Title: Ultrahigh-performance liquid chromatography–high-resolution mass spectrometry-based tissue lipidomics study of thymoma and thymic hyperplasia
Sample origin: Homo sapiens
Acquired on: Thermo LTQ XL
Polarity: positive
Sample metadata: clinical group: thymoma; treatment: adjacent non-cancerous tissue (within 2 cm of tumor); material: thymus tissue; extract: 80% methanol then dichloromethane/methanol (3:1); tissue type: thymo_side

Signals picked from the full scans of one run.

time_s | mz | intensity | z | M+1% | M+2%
429 | 759.625 | 1.3e4 | - | - | -
429 | 761.514 | 7.3e3 | - | - | -
429 | 791.576 | 7.3e3 | - | - | -
429 | 196.399 | 7.2e3 | - | - | -
429 | 601.482 | 7.2e3 | - | - | -
430 | 758.633 | 3.6e4 | - | - | -
430 | 784.626 | 3.2e4 | - | - | -
430 | 784.656 | 2.0e4 | 1 | 58 | -
430 | 822.538 | 1.6e4 | 1 | 40 | -
430 | 784.670 | 1.4e4 | - | - | -
430 | 785.513 | 1.3e4 | - | - | -
430 | 758.453 | 1.3e4 | - | - | -
430 | 384.323 | 7.8e3 | - | - | -
430 | 899.534 | 7.1e3 | - | - | -
431 | 784.635 | 1.8e4 | 1 | 46 | -
431 | 834.523 | 1.3e4 | 1 | 45 | -
431 | 223.148 | 7.5e3 | - | - | -
432 | 692.559 | 3.3e4 | 1 | 42 | -
432 | 682.540 | 3.2e4 | 1 | 55 | -
432 | 198.108 | 2.8e4 | - | - | -
432 | 764.520 | 1.5e4 | - | - | -
432 | 966.424 | 7.5e3 | - | - | -
433 | 812.573 | 9.6e3 | - | - | -
433 | 275.212 | 7.4e3 | - | - | -
433 | 759.554 | 4.0e4 | - | - | -
433 | 572.441 | 9.7e3 | - | - | -
433 | 781.636 | 7.6e3 | - | - | -
434 | 798.588 | 1.7e4 | - | - | -
434 | 813.607 | 1.1e4 | - | - | -
434 | 758.456 | 7.3e3 | - | - | -
435 | 189.102 | 4.3e4 | - | - | -
436 | 384.357 | 2.1e4 | - | - | -
436 | 429.373 | 1.1e4 | 1 | 46 | -
436 | 610.203 | 1.1e4 | - | - | -
436 | 610.170 | 9.9e3 | - | - | -
436 | 612.200 | 8.0e3 | - | - | -
437 | 422.303 | 5.0e4 | - | - | -
437 | 384.337 | 2.3e4 | 1 | 23 | -
437 | 758.516 | 1.5e4 | - | - | -
437 | 758.671 | 1.2e4 | - | - | -
437 | 675.675 | 9.8e3 | - | - | -
437 | 823.603 | 9.4e3 | - | - | -
437 | 151.035 | 8.7e3 | - | - | -
437 | 638.214 | 8.2e3 | - | - | -
437 | 762.587 | 7.9e3 | - | - | -
437 | 606.509 | 7.6e3 | - | - | -
438 | 116.143 | 2.5e4 | - | - | -
438 | 184.073 | 1.0e4 | - | - | -
438 | 438.466 | 9.4e3 | - | - | -
438 | 736.528 | 9.0e3 | - | - | -
438 | 221.060 | 8.5e3 | - | - | -
439 | 443.395 | 1.1e4 | - | - | -
439 | 330.336 | 1.0e4 | - | - | -
439 | 800.556 | 8.2e3 | - | - | -
440 | 767.686 | 2.5e4 | - | - | -
440 | 274.274 | 2.4e4 | - | - | -
440 | 614.177 | 2.3e4 | 1 | 38 | -
440 | 199.983 | 1.8e4 | - | - | -
440 | 789.666 | 1.3e4 | 1 | 36 | -
440 | 758.526 | 1.3e4 | - | - | -
440 | 822.599 | 1.2e4 | - | - | -
440 | 838.627 | 1.1e4 | - | - | -
440 | 428.336 | 9.2e3 | - | - | -
440 | 787.529 | 7.9e3 | - | - | -
440 | 826.556 | 7.7e3 | - | - | -
441 | 199.986 | 1.4e4 | - | - | -
441 | 433.367 | 9.8e3 | - | - | -
443 | 768.688 | 1.8e4 | - | - | -
443 | 810.581 | 1.2e4 | - | - | -
443 | 759.613 | 8.2e3 | - | - | -
444 | 718.575 | 3.7e4 | - | - | -
444 | 814.559 | 1.5e4 | 1 | 57 | -
444 | 887.635 | 9.4e3 | - | - | -
445 | 742.657 | 1.6e4 | - | - | -
445 | 614.186 | 8.4e3 | - | - | -
445 | 742.617 | 5.0e4 | - | - | -
445 | 767.595 | 1.5e4 | - | - | -
445 | 788.490 | 8.2e3 | - | - | -
445 | 807.635 | 7.1e3 | - | - | -
446 | 764.556 | 6.8e4 | 1 | 35 | -
446 | 742.666 | 2.6e4 | - | - | -
446 | 719.579 | 2.4e4 | 1 | 20 | -
446 | 742.482 | 2.2e4 | 1 | 55 | -
446 | 742.500 | 1.9e4 | 1 | 56 | -
446 | 742.467 | 1.6e4 | 1 | 50 | -
446 | 199.980 | 1.6e4 | - | - | -
446 | 120.044 | 1.1e4 | - | - | -
446 | 1125.914 | 1.0e4 | - | - | -
446 | 113.107 | 9.6e3 | - | - | -
446 | 185.897 | 8.7e3 | - | - | -
446 | 966.390 | 8.2e3 | - | - | -
446 | 854.573 | 7.7e3 | - | - | -
446 | 339.337 | 7.2e3 | - | - | -
447 | 198.110 | 2.4e4 | - | - | -
447 | 875.532 | 2.0e4 | - | - | -
447 | 742.822 | 8.1e3 | - | - | -
448 | 836.615 | 2.5e4 | - | - | -
448 | 185.646 | 1.9e4 | - | - | -
448 | 603.511 | 1.2e4 | - | - | -
448 | 104.107 | 7.3e3 | - | - | -
449 | 780.530 | 1.7e4 | 1 | 47 | -
449 | 886.630 | 1.3e4 | - | - | -
449 | 744.552 | 1.1e4 | - | - | -
449 | 826.487 | 1.1e4 | - | - | -
449 | 604.498 | 7.5e3 | - | - | -
450 | 743.555 | 6.2e4 | 1 | 17 | -
450 | 742.627 | 3.8e4 | 1 | 48 | -
450 | 862.578 | 1.3e4 | 1 | 65 | -
450 | 789.524 | 1.2e4 | - | - | -
450 | 799.918 | 9.6e3 | - | - | -
450 | 603.478 | 8.4e3 | - | - | -
450 | 1126.918 | 7.4e3 | - | - | -
450 | 785.557 | 7.3e3 | - | - | -
451 | 810.524 | 3.2e4 | 1 | 41 | -
451 | 742.649 | 2.6e4 | 1 | 36 | -
451 | 742.494 | 2.0e4 | - | - | -
451 | 768.619 | 1.8e4 | - | - | -
451 | 109.076 | 9.1e3 | - | - | -
451 | 743.664 | 7.9e3 | - | - | -
452 | 743.514 | 1.6e4 | - | - | -
452 | 768.559 | 1.3e4 | - | - | -
452 | 788.610 | 1.2e4 | - | - | -
452 | 356.352 | 1.1e4 | - | - | -
452 | 742.758 | 9.2e3 | - | - | -
452 | 742.773 | 7.4e3 | - | - | -
452 | 768.652 | 7.4e3 | - | - | -
452 | 742.392 | 7.4e3 | - | - | -
452 | 876.534 | 7.2e3 | - | - | -
453 | 788.584 | 1.2e4 | - | - | -
453 | 743.486 | 8.3e3 | - | - | -
453 | 336.326 | 8.1e3 | - | - | -
454 | 758.617 | 1.1e4 | - | - | -
454 | 712.528 | 8.6e3 | - | - | -
455 | 522.524 | 7.4e4 | 1 | 26 | -
455 | 799.926 | 9.9e3 | - | - | -
455 | 604.508 | 9.3e3 | - | - | -
455 | 742.497 | 8.5e3 | - | - | -
455 | 618.482 | 7.3e3 | - | - | -
456 | 198.112 | 2.7e4 | - | - | -
456 | 338.333 | 1.4e4 | - | - | -
456 | 840.495 | 1.0e4 | - | - | -
456 | 386.353 | 3.9e4 | - | - | -
456 | 603.488 | 1.3e4 | - | - | -
456 | 784.553 | 1.1e4 | - | - | -
456 | 214.090 | 1.0e4 | - | - | -
456 | 725.488 | 7.5e3 | - | - | -
456 | 575.480 | 7.1e3 | - | - | -
457 | 719.588 | 1.1e4 | - | - | -
457 | 793.557 | 1.0e4 | - | - | -
457 | 781.637 | 9.9e3 | - | - | -
458 | 181.135 | 1.2e4 | - | - | -
458 | 603.504 | 1.1e4 | - | - | -
458 | 429.510 | 1.1e4 | - | - | -
458 | 791.570 | 9.8e3 | - | - | -
459 | 768.566 | 2.2e4 | - | - | -
459 | 384.336 | 2.1e4 | 1 | 30 | -
459 | 768.625 | 1.6e4 | 1 | 40 | -
460 | 746.509 | 3.4e4 | 1 | 39 | -
460 | 798.600 | 2.2e4 | - | - | -
460 | 724.569 | 2.0e4 | 1 | 46 | -
460 | 724.588 | 1.9e4 | - | - | -
460 | 724.467 | 1.8e4 | - | - | -
460 | 725.503 | 1.7e4 | - | - | -
460 | 724.481 | 1.6e4 | - | - | -
460 | 758.539 | 1.6e4 | - | - | -
460 | 429.374 | 9.2e3 | - | - | -
460 | 707.517 | 8.2e3 | - | - | -
461 | 674.512 | 6.9e4 | 1 | 37 | 9
461 | 820.620 | 2.2e4 | 1 | 58 | -
461 | 792.553 | 2.2e4 | - | - | -
461 | 789.568 | 1.0e4 | - | - | -
461 | 708.533 | 8.5e3 | - | - | -
462 | 724.467 | 1.2e4 | - | - | -
463 | 706.515 | 9.5e3 | - | - | -
463 | 808.478 | 8.1e3 | - | - | -
464 | 834.577 | 1.5e4 | - | - | -
464 | 724.572 | 1.3e4 | - | - | -
464 | 742.618 | 1.0e4 | - | - | -
464 | 856.580 | 8.6e3 | - | - | -
464 | 780.561 | 8.3e3 | - | - | -
464 | 267.983 | 7.5e3 | - | - | -
464 | 734.528 | 7.2e3 | - | - | -
465 | 906.605 | 6.3e4 | 1 | 40 | -
465 | 199.981 | 1.6e4 | - | - | -
465 | 680.449 | 1.5e4 | 1 | 53 | -
465 | 100.512 | 1.5e4 | - | - | -
465 | 772.523 | 1.3e4 | - | - | -
465 | 187.126 | 1.1e4 | - | - | -
465 | 680.519 | 8.9e3 | - | - | -
466 | 768.555 | 3.1e4 | 1 | 51 | -
466 | 780.589 | 2.1e4 | 1 | 55 | -
466 | 904.616 | 1.5e4 | - | - | -
466 | 758.604 | 1.2e4 | - | - | -
466 | 799.917 | 9.5e3 | - | - | -
466 | 810.639 | 7.6e3 | - | - | -
467 | 764.573 | 3.1e4 | - | - | -
467 | 747.599 | 2.6e4 | - | - | -
467 | 1000.787 | 2.1e4 | 1 | 77 | 36
467 | 744.556 | 2.1e4 | - | - | -
467 | 770.624 | 1.7e4 | - | - | -
467 | 603.438 | 1.6e4 | - | - | -
467 | 731.490 | 1.4e4 | 1 | 57 | -
467 | 587.463 | 1.2e4 | - | - | -
467 | 810.626 | 9.2e3 | - | - | -
467 | 1052.707 | 8.4e3 | - | - | -
467 | 685.435 | 3.1e4 | - | - | -
467 | 701.409 | 3.0e4 | 1 | 45 | -
467 | 495.231 | 1.2e4 | - | - | -
467 | 694.496 | 9.2e3 | 1 | 45 | -
467 | 778.562 | 9.1e3 | - | - | -
468 | 754.537 | 2.8e4 | 1 | 49 | -
468 | 736.543 | 2.4e4 | 1 | 52 | -
468 | 680.457 | 1.9e4 | - | - | -
468 | 151.035 | 1.1e4 | - | - | -
468 | 130.086 | 1.0e4 | - | - | -
468 | 851.547 | 9.3e3 | - | - | -
468 | 104.107 | 9.0e3 | - | - | -
468 | 551.303 | 8.8e3 | - | - | -
468 | 722.501 | 7.7e3 | - | - | -
469 | 174.160 | 6.2e4 | - | - | -
469 | 658.540 | 3.9e4 | 1 | 41 | -
469 | 583.512 | 3.2e4 | 1 | 18 | -
469 | 100.512 | 2.3e4 | - | - | -
469 | 765.576 | 1.9e4 | - | - | -
469 | 607.380 | 1.3e4 | 1 | 61 | -
470 | 837.619 | 3.1e4 | - | - | -
470 | 339.345 | 1.8e4 | - | - | -
470 | 686.439 | 1.3e4 | - | - | -
470 | 610.539 | 1.1e4 | - | - | -
470 | 607.372 | 1.1e4 | - | - | -
471 | 769.613 | 1.2e4 | - | - | -
471 | 332.331 | 9.1e3 | - | - | -
472 | 103.111 | 4.2e4 | - | - | -
472 | 719.606 | 3.2e4 | 1 | 56 | -
472 | 382.331 | 2.2e4 | - | - | -
472 | 407.332 | 2.1e4 | - | - | -
472 | 423.306 | 1.0e4 | - | - | -
472 | 457.436 | 9.6e3 | - | - | -
472 | 765.558 | 8.6e3 | - | - | -
472 | 1068.773 | 8.2e3 | - | - | -
472 | 966.400 | 7.5e3 | - | - | -
473 | 228.196 | 2.6e4 | 1 | 15 | -
473 | 721.645 | 1.3e4 | - | - | -
473 | 742.627 | 1.1e4 | - | - | -
473 | 743.613 | 9.6e3 | - | - | -
473 | 384.365 | 9.4e3 | - | - | -
473 | 745.626 | 7.3e3 | - | - | -
474 | 744.564 | 1.8e4 | - | - | -
474 | 384.360 | 1.7e4 | - | - | -
474 | 130.159 | 1.1e4 | - | - | -
474 | 742.521 | 1.0e4 | - | - | -
474 | 230.175 | 9.2e3 | - | - | -
474 | 339.337 | 7.5e3 | - | - | -
475 | 746.531 | 1.5e4 | - | - | -
475 | 103.123 | 1.5e4 | - | - | -
475 | 199.978 | 1.3e4 | - | - | -
475 | 384.373 | 7.4e3 | - | - | -
476 | 743.556 | 1.8e4 | - | - | -
476 | 773.609 | 1.4e4 | 1 | 41 | -
476 | 384.370 | 7.1e3 | - | - | -
477 | 412.378 | 1.8e4 | - | - | -
477 | 684.556 | 1.8e4 | 1 | 49 | -
478 | 583.576 | 3.9e4 | - | - | -
478 | 613.479 | 1.5e4 | - | - | -
478 | 629.453 | 1.5e4 | 1 | 41 | -
478 | 636.555 | 1.1e4 | 1 | 38 | -
478 | 840.576 | 9.4e3 | - | - | -
478 | 116.081 | 7.2e3 | - | - | -
479 | 921.857 | 2.3e4 | 1 | 60 | 20
479 | 384.338 | 1.8e4 | 1 | 35 | -
479 | 943.839 | 1.4e4 | 1 | 63 | -
479 | 428.337 | 7.9e3 | - | - | -
479 | 520.508 | 8.0e4 | 1 | 24 | -
479 | 776.558 | 7.6e4 | 1 | 45 | -
479 | 1076.029 | 2.3e4 | 1 | 88 | -
479 | 1098.012 | 2.1e4 | 1 | 70 | 30
479 | 608.538 | 7.8e3 | - | - | -
480 | 560.501 | 6.6e4 | 1 | 31 | -
480 | 704.558 | 2.3e4 | - | - | -
480 | 768.560 | 1.7e4 | - | - | -
480 | 584.580 | 1.4e4 | - | - | -
480 | 880.603 | 9.3e3 | - | - | -
480 | 1151.990 | 9.0e3 | - | - | -
480 | 768.629 | 8.1e3 | - | - | -
481 | 576.474 | 2.2e4 | 1 | 43 | -
481 | 836.602 | 2.1e4 | - | - | -
481 | 700.618 | 1.7e4 | - | - | -
481 | 738.587 | 9.0e3 | - | - | -
481 | 338.334 | 8.9e3 | - | - | -
481 | 701.488 | 7.9e3 | - | - | -
482 | 752.559 | 4.3e4 | 1 | 36 | -
482 | 722.510 | 3.9e4 | - | - | -
482 | 745.609 | 2.3e4 | - | - | -
482 | 700.465 | 1.9e4 | - | - | -
482 | 701.567 | 1.9e4 | - | - | -
482 | 338.329 | 1.5e4 | - | - | -
482 | 735.676 | 1.2e4 | - | - | -
482 | 840.562 | 1.2e4 | - | - | -
482 | 704.542 | 1.1e4 | - | - | -
482 | 758.590 | 8.1e3 | - | - | -
482 | 817.568 | 7.8e3 | - | - | -
483 | 700.490 | 3.7e4 | 1 | 39 | -
483 | 770.587 | 2.4e4 | - | - | -
483 | 750.560 | 2.1e4 | - | - | -
483 | 750.598 | 1.8e4 | 1 | 50 | -
483 | 700.444 | 1.5e4 | - | - | -
483 | 784.478 | 9.8e3 | - | - | -
483 | 700.645 | 9.7e3 | - | - | -
483 | 745.573 | 7.6e3 | - | - | -
483 | 734.305 | 7.1e3 | - | - | -
484 | 734.624 | 6.2e4 | - | - | -
484 | 734.692 | 2.2e4 | 1 | 43 | -
484 | 734.455 | 2.1e4 | - | - | -
484 | 175.134 | 1.5e4 | - | - | -
484 | 734.827 | 1.3e4 | - | - | -
484 | 734.780 | 1.0e4 | - | - | -
484 | 862.631 | 9.1e3 | - | - | -
485 | 734.514 | 7.0e4 | 1 | 52 | -
485 | 772.523 | 3.4e4 | 1 | 48 | -
485 | 737.593 | 2.7e4 | - | - | -
485 | 731.546 | 1.8e4 | - | - | -
485 | 723.515 | 1.7e4 | - | - | -
485 | 736.638 | 1.0e4 | - | - | -
485 | 736.888 | 9.2e3 | - | - | -
485 | 495.224 | 8.9e3 | - | - | -
485 | 386.762 | 8.1e3 | - | - | -
485 | 705.562 | 7.8e3 | - | - | -
485 | 179.314 | 7.2e3 | - | - | -
485 | 198.034 | 7.2e3 | - | - | -
486 | 735.509 | 3.1e4 | - | - | -
486 | 701.503 | 2.7e4 | - | - | -
486 | 780.588 | 2.5e4 | - | - | -
486 | 199.983 | 2.2e4 | - | - | -
486 | 753.586 | 1.8e4 | - | - | -
486 | 762.541 | 1.6e4 | 1 | 63 | -
486 | 736.547 | 1.6e4 | - | - | -
486 | 183.896 | 1.6e4 | - | - | -
486 | 280.163 | 1.1e4 | - | - | -
486 | 735.424 | 9.4e3 | - | - | -
486 | 734.889 | 8.2e3 | - | - | -
487 | 743.594 | 2.6e4 | - | - | -
487 | 1117.907 | 1.9e4 | 1 | 69 | -
487 | 731.561 | 1.2e4 | - | - | -
487 | 734.858 | 1.0e4 | - | - | -
487 | 730.577 | 9.1e3 | - | - | -
487 | 850.536 | 9.1e3 | - | - | -
487 | 183.770 | 8.7e3 | - | - | -
487 | 818.521 | 8.3e3 | - | - | -
488 | 183.645 | 3.6e4 | - | - | -
488 | 735.494 | 1.5e4 | - | - | -
488 | 816.494 | 1.4e4 | - | - | -
488 | 735.405 | 1.4e4 | - | - | -
488 | 734.846 | 1.1e4 | - | - | -
488 | 734.278 | 1.1e4 | 2 | 92 | -
488 | 734.793 | 1.1e4 | - | - | -
488 | 797.625 | 1.0e4 | - | - | -
488 | 182.904 | 9.0e3 | - | - | -
488 | 801.570 | 8.2e3 | - | - | -
488 | 734.482 | 5.3e4 | 1 | 42 | -
488 | 734.662 | 4.9e4 | 1 | 41 | -
488 | 734.652 | 3.9e4 | 1 | 38 | -
488 | 199.979 | 2.4e4 | - | - | -
488 | 735.471 | 1.7e4 | - | - | -
488 | 734.835 | 9.0e3 | - | - | -
489 | 756.589 | 4.5e4 | - | - | -
489 | 760.633 | 4.1e4 | - | - | -
489 | 734.473 | 3.6e4 | 1 | 41 | -
489 | 796.623 | 1.2e4 | - | - | -
489 | 198.196 | 8.1e3 | - | - | -
489 | 772.540 | 8.0e3 | - | - | -
489 | 719.582 | 7.3e3 | - | - | -
490 | 798.598 | 4.6e4 | 1 | 36 | 13
490 | 735.644 | 2.2e4 | - | - | -
490 | 799.913 | 1.6e4 | - | - | -
490 | 781.590 | 1.3e4 | - | - | -
490 | 682.517 | 1.3e4 | - | - | -
490 | 683.518 | 1.2e4 | - | - | -
491 | 198.115 | 4.3e4 | - | - | -
491 | 103.111 | 3.3e4 | - | - | -
491 | 742.593 | 2.5e4 | - | - | -
491 | 726.571 | 1.4e4 | - | - | -
492 | 761.643 | 3.2e4 | - | - | -
492 | 768.605 | 2.4e4 | - | - | -
492 | 735.637 | 2.3e4 | - | - | -
492 | 731.649 | 2.1e4 | 1 | 56 | -
492 | 757.593 | 1.6e4 | - | - | -
492 | 186.855 | 1.3e4 | - | - | -
492 | 732.560 | 1.1e4 | - | - | -
492 | 732.570 | 8.9e3 | - | - | -
492 | 495.239 | 7.9e3 | - | - | -
493 | 199.980 | 2.9e4 | - | - | -
493 | 730.539 | 1.7e4 | - | - | -
494 | 761.652 | 4.7e4 | 1 | 26 | -
494 | 760.708 | 4.4e4 | 1 | 42 | -
494 | 761.515 | 4.0e4 | - | - | -
494 | 761.545 | 3.9e4 | 1 | 60 | -
494 | 760.468 | 3.8e4 | 1 | 52 | -
494 | 735.609 | 3.7e4 | - | - | -
494 | 760.345 | 2.2e4 | 2 | 81 | -
494 | 760.983 | 1.7e4 | - | - | -
